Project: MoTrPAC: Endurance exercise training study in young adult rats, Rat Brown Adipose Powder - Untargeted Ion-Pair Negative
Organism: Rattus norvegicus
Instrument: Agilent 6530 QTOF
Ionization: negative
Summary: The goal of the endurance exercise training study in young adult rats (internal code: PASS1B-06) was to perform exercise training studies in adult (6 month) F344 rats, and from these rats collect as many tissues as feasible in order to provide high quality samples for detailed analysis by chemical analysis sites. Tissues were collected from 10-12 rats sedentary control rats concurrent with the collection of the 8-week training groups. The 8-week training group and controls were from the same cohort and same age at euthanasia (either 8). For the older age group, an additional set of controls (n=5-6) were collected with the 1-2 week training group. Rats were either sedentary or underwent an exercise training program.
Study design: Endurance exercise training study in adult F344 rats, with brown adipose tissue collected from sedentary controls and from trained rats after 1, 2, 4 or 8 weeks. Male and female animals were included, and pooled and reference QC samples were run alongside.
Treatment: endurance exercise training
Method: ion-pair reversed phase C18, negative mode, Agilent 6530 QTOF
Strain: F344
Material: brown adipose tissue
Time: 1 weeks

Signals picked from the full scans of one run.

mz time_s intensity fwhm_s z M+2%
714.946 118 2.9e3 10 - -
450.922 118 2.7e3 16 - -
662.980 118 2.6e3 11 - -
572.961 119 3.6e3 9 - -
496.970 119 3.5e3 8 - -
374.993 120 1.2e4 19 - -
474.968 120 1.0e4 19 - -
316.979 120 9.9e3 22 - -
558.968 120 5.0e3 17 1 -
422.998 120 4.4e3 18 - -
387.028 120 4.2e3 27 - -
318.975 120 4.1e3 24 - -
223.020 120 3.4e3 21 - -
632.956 120 3.0e3 16 - -
352.947 120 2.8e3 14 - -
340.995 120 2.7e3 18 - -
403.014 120 2.6e3 8 - -
135.031 121 1.2e4 13 - -
480.985 121 1.0e4 18 - -
456.996 121 1.0e4 17 1 12
638.975 121 6.9e3 17 1 -
143.992 121 4.8e3 19 - -
720.975 121 3.8e3 16 - -
592.938 121 3.7e3 16 - -
732.928 121 2.7e3 11 - -
412.935 121 2.5e3 20 - -
564.988 121 2.5e3 17 - -
590.937 121 2.5e3 10 - -
416.975 122 5.9e3 17 - -
400.979 122 5.5e3 17 - -
476.965 122 5.4e3 15 - -
498.980 122 4.8e3 14 - -
293.020 122 4.1e3 11 - -
315.002 122 4.0e3 11 - -
496.975 122 3.6e3 8 - -
614.925 122 3.2e3 16 - -
293.049 122 2.7e3 7 - -
556.972 123 1.1e4 17 1 -
545.015 123 6.6e3 15 - -
305.023 123 5.9e3 18 - -
